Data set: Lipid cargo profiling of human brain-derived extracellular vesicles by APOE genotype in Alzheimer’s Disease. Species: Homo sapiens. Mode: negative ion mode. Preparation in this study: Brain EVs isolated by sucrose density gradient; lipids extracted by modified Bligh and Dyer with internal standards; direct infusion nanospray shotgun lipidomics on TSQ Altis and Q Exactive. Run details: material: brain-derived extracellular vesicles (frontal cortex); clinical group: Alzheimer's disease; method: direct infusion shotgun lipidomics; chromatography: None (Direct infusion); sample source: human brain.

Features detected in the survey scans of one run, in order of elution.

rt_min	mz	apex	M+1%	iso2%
0.96	965.561	7.3e4	-	-
0.96	782.569	5.9e4	-	-
0.97	792.555	1.4e5	-	-
0.97	903.608	8.2e4	-	-
0.97	769.573	6.9e4	-	-
0.97	790.598	6.9e4	-	-
0.97	660.450	6.2e4	-	-
0.98	854.503	7.3e4	-	-
0.98	709.442	7.3e4	-	-
0.98	800.935	6.2e4	-	-
0.99	650.368	5.2e4	-	-
1.01	925.928	9.1e4	-	-
1.01	784.940	6.6e4	-	-
1.01	585.435	6.1e4	-	-
1.05	711.982	8.2e4	-	-
1.05	968.945	6.7e4	-	-
1.05	792.557	1.2e5	-	-
1.05	750.503	6.5e4	-	-
1.05	625.945	6.1e4	-	-
1.06	668.379	6.3e4	-	-
1.07	806.533	8.4e4	-	-
1.07	681.525	7.2e4	-	-
1.08	809.939	1.1e5	-	-
1.08	823.533	9.1e4	-	-
1.08	930.636	8.7e4	-	-
1.08	779.521	8.3e4	-	-
1.08	752.560	8.0e4	-	-
1.08	631.509	8.0e4	-	-
1.08	876.653	7.9e4	-	-
1.08	600.533	7.5e4	-	-
1.08	594.380	7.0e4	-	-
1.08	614.529	6.6e4	-	-
1.08	769.573	6.6e4	-	-
1.08	940.832	6.5e4	-	-
1.08	771.518	6.4e4	-	-
1.08	868.953	6.1e4	-	-
1.08	622.373	6.1e4	-	-
1.09	675.942	1.2e5	-	-
1.09	626.952	1.2e5	-	-
1.09	736.989	1.2e5	-	-
1.09	772.535	1.1e5	-	-
1.09	725.478	1.1e5	-	-
1.09	866.521	9.6e4	-	-
1.09	725.514	9.6e4	-	-
1.09	819.553	8.9e4	-	-
1.09	592.363	8.2e4	-	-
1.09	755.543	8.1e4	-	-
1.09	922.658	7.6e4	-	-
1.09	562.315	7.4e4	-	-
1.09	795.573	7.4e4	-	-
1.09	700.486	6.8e4	-	-
1.09	857.542	6.5e4	-	-
1.10	792.556	1.3e5	-	-
1.10	723.480	1.1e5	-	-
1.10	734.943	1.1e5	-	-
1.10	764.538	9.7e4	-	-
1.10	757.504	9.7e4	-	-
1.10	617.948	9.3e4	-	-
1.10	659.539	9.2e4	-	-
1.10	839.642	8.7e4	-	-
1.10	858.929	8.3e4	-	-
1.10	585.435	7.3e4	-	-
1.10	571.352	7.1e4	-	-
1.10	728.520	6.9e4	-	-
1.10	788.584	6.8e4	-	-
1.10	800.508	6.8e4	-	-
1.10	865.504	6.4e4	-	-
1.11	868.565	7.7e4	-	-
1.11	754.517	7.3e4	-	-
1.11	976.931	7.1e4	-	-
1.13	947.515	6.3e4	-	-
1.13	826.584	6.0e4	-	-
1.14	787.570	1.3e5	-	-
1.14	556.305	1.1e5	-	-
1.14	798.531	8.4e4	-	-
1.14	681.525	7.9e4	-	-
1.14	773.554	7.1e4	-	-
1.14	557.337	6.9e4	-	-
1.14	782.569	6.7e4	-	-
1.14	780.591	6.5e4	-	-
1.15	600.533	7.1e4	-	-
1.18	811.569	7.2e4	-	-
1.18	830.521	1.1e5	-	-
1.18	681.580	8.1e4	-	-
1.18	658.573	8.1e4	-	-
1.18	776.438	6.5e4	120	-
1.18	845.612	4.9e4	-	-
1.19	842.935	1.3e5	-	-
1.19	634.337	7.7e4	-	-
1.19	661.548	7.3e4	-	-
1.19	851.528	7.1e4	-	-
1.19	700.989	7.0e4	-	-
1.19	858.930	7.0e4	-	-
1.19	751.005	6.9e4	-	-
1.19	828.578	6.6e4	-	-
1.19	868.565	6.5e4	-	-
1.19	711.627	6.2e4	-	-
1.19	968.946	6.0e4	-	-
1.19	606.379	4.7e4	-	-
1.20	853.510	8.1e4	-	-
